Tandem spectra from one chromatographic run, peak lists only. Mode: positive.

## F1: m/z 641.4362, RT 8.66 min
mz:117.0919 int:2, mz:136.0646 int:2, mz:140.0675 int:1, mz:166.0903 int:1, mz:181.0747 int:2, mz:183.9824 int:1, mz:210.0792 int:3, mz:210.1188 int:1, mz:215.1456 int:2, mz:229.1098 int:2, mz:249.9693 int:2, mz:252.1372 int:1, mz:267.2359 int:1, mz:276.1308 int:1, mz:281.1551 int:2, mz:283.2629 int:1, mz:312.2877 int:1, mz:313.1981 int:3, mz:337.1604 int:2, mz:366.0791 int:1, mz:369.1182 int:2, mz:382.2544 int:2, mz:390.2522 int:1, mz:437.1968 int:1, mz:439.2400 int:2, mz:447.2897 int:2, mz:448.2941 int:1, mz:505.3365 int:2, mz:527.8470 int:1, mz:541.9411 int:2, mz:641.4339 int:100

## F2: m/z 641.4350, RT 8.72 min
mz:117.0902 int:4, mz:132.0651 int:4, mz:138.9085 int:4, mz:149.0940 int:4, mz:174.0391 int:4, mz:177.0927 int:4, mz:184.0676 int:4, mz:198.8653 int:4, mz:199.0559 int:4, mz:209.1562 int:4, mz:210.0763 int:4, mz:218.0744 int:4, mz:232.0645 int:7, mz:281.2393 int:4, mz:283.2521 int:4, mz:291.1896 int:4, mz:307.1945 int:4, mz:327.1779 int:5, mz:328.0669 int:4, mz:348.9722 int:6, mz:357.1927 int:4, mz:359.2159 int:4, mz:366.9914 int:4, mz:384.2605 int:5, mz:423.2887 int:4, mz:438.8274 int:4, mz:531.0522 int:4, mz:561.4011 int:4, mz:634.2652 int:4, mz:639.4412 int:6, mz:641.4343 int:100

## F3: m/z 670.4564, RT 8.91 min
mz:86.0953 int:3, mz:116.0685 int:2, mz:117.0900 int:3, mz:118.0801 int:2, mz:125.0946 int:2, mz:129.0573 int:3, mz:140.0765 int:2, mz:184.0760 int:4, mz:186.0791 int:2, mz:191.1074 int:2, mz:197.0707 int:2, mz:212.0990 int:2, mz:213.0699 int:2, mz:228.9854 int:3, mz:231.1444 int:2, mz:233.1795 int:2, mz:237.1838 int:2, mz:244.1322 int:2, mz:253.0072 int:2, mz:254.0451 int:2, mz:263.1588 int:2, mz:270.2288 int:2, mz:273.1377 int:3, mz:313.1923 int:3, mz:331.2094 int:4, mz:332.1911 int:2, mz:361.2146 int:3, mz:371.1623 int:3, mz:389.3412 int:2, mz:447.2986 int:5, mz:461.0090 int:3, mz:505.3385 int:2, mz:541.1198 int:2, mz:564.3823 int:4, mz:622.4279 int:4, mz:670.4563 int:100

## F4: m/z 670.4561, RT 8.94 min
mz:86.0955 int:1, mz:88.0463 int:1, mz:91.0522 int:1, mz:101.0963 int:1, mz:117.0900 int:1, mz:135.0065 int:2, mz:140.0692 int:2, mz:149.0573 int:1, mz:159.1402 int:2, mz:170.0458 int:1, mz:185.1182 int:1, mz:186.1220 int:1, mz:196.8656 int:1, mz:197.0732 int:4, mz:226.1127 int:1, mz:232.0690 int:2, mz:237.1084 int:1, mz:240.1606 int:2, mz:265.0010 int:2, mz:284.2681 int:1, mz:288.1858 int:1, mz:304.1259 int:1, mz:308.1500 int:3, mz:311.2888 int:2, mz:333.1304 int:2, mz:346.9779 int:2, mz:349.2751 int:2, mz:361.2097 int:3, mz:391.2103 int:1, mz:406.3255 int:1, mz:408.3200 int:2, mz:489.3282 int:1, mz:497.1921 int:1, mz:505.3338 int:1, mz:668.6115 int:2, mz:670.4553 int:100

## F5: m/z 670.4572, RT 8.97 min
mz:81.0698 int:4, mz:97.0615 int:3, mz:117.0926 int:10, mz:137.0947 int:3, mz:145.1031 int:4, mz:157.1050 int:4, mz:184.8888 int:3, mz:195.0848 int:4, mz:197.0701 int:7, mz:209.0793 int:3, mz:215.1456 int:3, mz:232.0572 int:4, mz:233.1783 int:4, mz:265.2474 int:3, mz:272.1163 int:3, mz:273.1799 int:4, mz:282.1431 int:4, mz:283.2630 int:9, mz:292.2221 int:3, mz:293.1729 int:3, mz:311.2998 int:3, mz:312.3071 int:3, mz:315.0953 int:3, mz:367.2089 int:3, mz:372.2400 int:4, mz:389.2519 int:3, mz:423.3185 int:3, mz:447.2870 int:5, mz:473.3746 int:4, mz:483.3675 int:3, mz:505.3219 int:4, mz:506.3390 int:4, mz:520.3466 int:4, mz:591.2313 int:3, mz:611.3803 int:3, mz:670.4595 int:100

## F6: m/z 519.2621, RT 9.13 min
mz:100.0403 int:3, mz:121.1021 int:3, mz:125.0579 int:3, mz:132.0002 int:3, mz:135.9599 int:3, mz:144.9917 int:3, mz:147.1169 int:3, mz:152.0613 int:2, mz:181.0563 int:5, mz:210.0753 int:3, mz:213.1095 int:2, mz:232.0611 int:5, mz:233.9602 int:3, mz:234.0602 int:4, mz:240.1806 int:2, mz:250.1807 int:3, mz:254.0531 int:3, mz:258.0155 int:3, mz:260.2205 int:3, mz:273.1876 int:3, mz:277.0788 int:2, mz:279.1315 int:3, mz:307.1619 int:3, mz:310.2709 int:3, mz:313.2788 int:4, mz:318.2505 int:3, mz:345.1536 int:3, mz:364.1819 int:5, mz:369.1396 int:3, mz:381.2979 int:3, mz:441.3214 int:3, mz:479.0096 int:3, mz:517.3768 int:6, mz:519.2628 int:100

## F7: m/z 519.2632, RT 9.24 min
mz:97.1017 int:2, mz:104.9957 int:3, mz:107.0527 int:4, mz:111.0824 int:2, mz:143.0869 int:2, mz:149.0343 int:4, mz:150.0663 int:2, mz:157.0856 int:2, mz:162.9042 int:2, mz:166.0885 int:2, mz:169.0862 int:2, mz:177.0935 int:2, mz:181.1153 int:2, mz:182.0911 int:2, mz:193.0844 int:2, mz:226.0697 int:2, mz:232.0599 int:2, mz:239.1665 int:3, mz:241.1990 int:2, mz:243.0949 int:2, mz:259.1674 int:2, mz:270.3147 int:2, mz:307.1111 int:4, mz:314.2794 int:2, mz:317.0381 int:2, mz:359.1326 int:4, mz:359.1924 int:2, mz:363.1707 int:4, mz:375.2716 int:2, mz:381.3007 int:3, mz:442.3405 int:2, mz:443.3875 int:2, mz:476.3101 int:3, mz:519.2631 int:100

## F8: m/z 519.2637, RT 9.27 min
mz:99.0477 int:2, mz:104.9942 int:2, mz:109.0658 int:2, mz:149.0729 int:3, mz:151.1098 int:2, mz:159.0650 int:2, mz:163.0004 int:2, mz:184.8913 int:4, mz:196.9984 int:2, mz:197.0690 int:2, mz:200.8640 int:2, mz:206.0175 int:2, mz:210.0766 int:3, mz:217.1180 int:2, mz:258.2778 int:3, mz:278.9105 int:2, mz:283.1518 int:2, mz:291.2330 int:2, mz:308.1149 int:2, mz:323.1667 int:2, mz:344.3239 int:2, mz:382.3065 int:2, mz:519.2606 int:100

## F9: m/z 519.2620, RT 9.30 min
mz:96.0882 int:2, mz:124.0826 int:2, mz:125.0973 int:3, mz:129.0541 int:2, mz:137.0174 int:2, mz:142.9421 int:2, mz:154.0852 int:2, mz:156.9888 int:2, mz:157.0857 int:3, mz:157.1015 int:2, mz:163.1474 int:2, mz:166.0822 int:2, mz:170.9669 int:2, mz:181.0856 int:2, mz:197.0757 int:2, mz:201.1120 int:2, mz:207.1829 int:2, mz:210.0796 int:4, mz:223.0739 int:2, mz:225.1124 int:2, mz:251.0410 int:2, mz:258.0765 int:2, mz:282.2812 int:2, mz:296.3253 int:2, mz:312.1207 int:2, mz:313.1427 int:2, mz:339.1579 int:2, mz:358.3013 int:2, mz:363.1759 int:4, mz:381.3061 int:2, mz:383.2198 int:3, mz:420.2391 int:3, mz:440.9582 int:2, mz:463.3017 int:5, mz:517.4028 int:2, mz:519.2628 int:100

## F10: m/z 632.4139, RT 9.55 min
mz:138.1380 int:4, mz:139.0387 int:5, mz:163.0746 int:4, mz:166.0900 int:5, mz:177.0137 int:4, mz:184.0730 int:6, mz:210.1136 int:4, mz:211.0980 int:6, mz:216.1386 int:8, mz:225.1141 int:4, mz:231.0654 int:4, mz:234.1459 int:5, mz:242.1115 int:5, mz:245.1512 int:4, mz:248.1282 int:4, mz:252.1166 int:4, mz:255.1254 int:4, mz:262.1394 int:4, mz:287.2056 int:4, mz:293.1717 int:12, mz:308.1499 int:5, mz:342.2408 int:4, mz:359.1815 int:6, mz:399.2033 int:4, mz:401.2287 int:4, mz:419.2951 int:5, mz:457.2860 int:5, mz:460.2754 int:18, mz:494.3907 int:4, mz:519.2670 int:7, mz:520.2885 int:5, mz:572.4003 int:18, mz:573.3879 int:5, mz:575.4082 int:4, mz:630.4033 int:6, mz:632.4144 int:100

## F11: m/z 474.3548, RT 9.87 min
mz:91.0596 int:5, mz:135.0781 int:3, mz:140.0673 int:2, mz:147.1158 int:5, mz:153.0537 int:5, mz:155.0266 int:3, mz:171.0676 int:2, mz:181.0832 int:3, mz:189.0175 int:3, mz:243.1564 int:2, mz:248.0891 int:3, mz:250.1109 int:3, mz:251.0469 int:54, mz:252.0526 int:8, mz:264.1408 int:3, mz:269.0552 int:3, mz:305.1285 int:14, mz:306.1348 int:4, mz:307.1100 int:58, mz:308.1164 int:4, mz:335.3035 int:3, mz:360.2132 int:4, mz:361.1570 int:6, mz:361.1947 int:15, mz:361.2718 int:3, mz:362.1580 int:3, mz:362.2285 int:31, mz:363.1718 int:58, mz:364.1737 int:10, mz:365.1942 int:4, mz:381.1834 int:3, mz:415.2893 int:4, mz:415.3163 int:3, mz:420.2458 int:6, mz:472.3405 int:4, mz:474.3559 int:100

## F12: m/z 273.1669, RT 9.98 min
mz:131.0862 int:5, mz:175.0636 int:17, mz:200.1057 int:6, mz:232.0643 int:11, mz:273.1693 int:100

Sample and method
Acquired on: impact
Run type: medium control
Medium: LB
Setting: static 24-well plate, 37 C
Time: 72 h
Project: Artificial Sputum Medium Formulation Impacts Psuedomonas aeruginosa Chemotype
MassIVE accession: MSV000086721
